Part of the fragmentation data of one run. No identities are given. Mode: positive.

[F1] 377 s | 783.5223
184.0728/1.000
185.0757/0.242
781.0460/0.068
124.9997/0.037
86.0983/0.018

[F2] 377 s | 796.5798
796.5778/1.000
184.0726/0.214
737.4428/0.042
794.0258/0.018
737.4705/0.014
758.5574/0.013
782.5497/0.010
124.9968/0.005

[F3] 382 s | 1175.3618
784.5798/1.000
758.5671/0.518
808.5796/0.504
785.5823/0.302
1175.3473/0.151
782.5660/0.143
184.0727/0.134
747.5656/0.115
746.5661/0.096
807.5651/0.075
786.5858/0.073
806.5613/0.052
759.5749/0.051
809.5835/0.043
748.5828/0.031
781.5510/0.027
780.5367/0.020
760.5897/0.014
502.3381/0.011
780.5627/0.011
781.5891/0.011
787.5941/0.010

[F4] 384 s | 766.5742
766.5658/1.000
625.5178/0.563
184.0730/0.153
581.5402/0.082
580.5367/0.030
579.5358/0.012
387.2844/0.007
339.2914/0.007
356.2990/0.006
731.5954/0.006
125.0006/0.006

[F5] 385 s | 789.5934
789.5991/1.000
784.5809/0.204
184.0735/0.171
186.0748/0.065
185.0772/0.037
785.5766/0.029
187.0807/0.021
759.5499/0.020
522.3574/0.019
125.0010/0.016
776.5912/0.014
604.5370/0.012
188.0869/0.012
496.3365/0.012
758.5897/0.011
601.5268/0.011
772.5629/0.010
759.5864/0.010
785.6046/0.009
758.5452/0.007
746.5791/0.007
496.3181/0.006

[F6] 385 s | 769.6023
580.5353/1.000
579.5326/0.122
752.5507/0.064
184.0736/0.059
628.5276/0.016

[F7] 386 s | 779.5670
758.5607/1.000
184.0727/0.964
638.5180/0.471
579.5190/0.132
772.5938/0.129
773.5869/0.110
757.5628/0.105
731.6049/0.080
185.0772/0.075
732.6154/0.069
759.5690/0.062
772.5540/0.059
759.5352/0.047
762.5751/0.035
756.5795/0.031
777.0446/0.024
756.5548/0.023
744.6150/0.023
637.5110/0.021

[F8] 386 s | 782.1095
184.0726/1.000
759.5695/0.264
760.5779/0.252
758.5626/0.112
761.5704/0.073
185.0764/0.063
762.5861/0.051
772.5897/0.050
722.4652/0.046
774.5880/0.041
125.0013/0.040
778.5810/0.037
760.5438/0.035
773.5698/0.027
761.5919/0.027
579.5135/0.026
598.4882/0.024
764.5359/0.023
186.0780/0.022
86.0967/0.020
780.5479/0.015
773.6007/0.012

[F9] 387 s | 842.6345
784.5803/1.000
842.6290/0.203
184.0722/0.132

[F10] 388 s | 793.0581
784.5803/1.000
184.0728/0.391
785.5814/0.027
124.9991/0.011

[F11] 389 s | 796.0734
579.5319/1.000
184.0732/0.717
784.5811/0.696
785.5833/0.370
766.5740/0.160
786.5950/0.114
747.4933/0.098
528.3423/0.091
623.4868/0.084
624.4993/0.076
185.0778/0.073
778.5502/0.069
787.5865/0.059
478.3340/0.050
654.5461/0.045
788.5948/0.041
748.4767/0.037
186.0776/0.031
146.9807/0.027
790.5862/0.027
794.0099/0.023
502.3257/0.021

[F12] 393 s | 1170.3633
784.5793/1.000
1170.3496/0.942
772.5756/0.608
766.5702/0.552
767.5715/0.295
731.6052/0.282
184.0730/0.255
732.6102/0.218
773.5899/0.179
810.5996/0.159
785.5721/0.159
796.5792/0.154
734.5688/0.148
808.5779/0.138
786.5809/0.095
797.5795/0.087
807.5529/0.080
742.5638/0.078
792.5937/0.078
785.6150/0.064
758.5621/0.064
743.5797/0.061

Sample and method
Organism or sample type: Homo sapiens
This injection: clinical group: metabolic syndrome; time: visit 4; material: plasma
Project: Metabolomics Workbench ST000663 - GNPS - Metabolic Syndrome Plasma Lipidomics
Keywords: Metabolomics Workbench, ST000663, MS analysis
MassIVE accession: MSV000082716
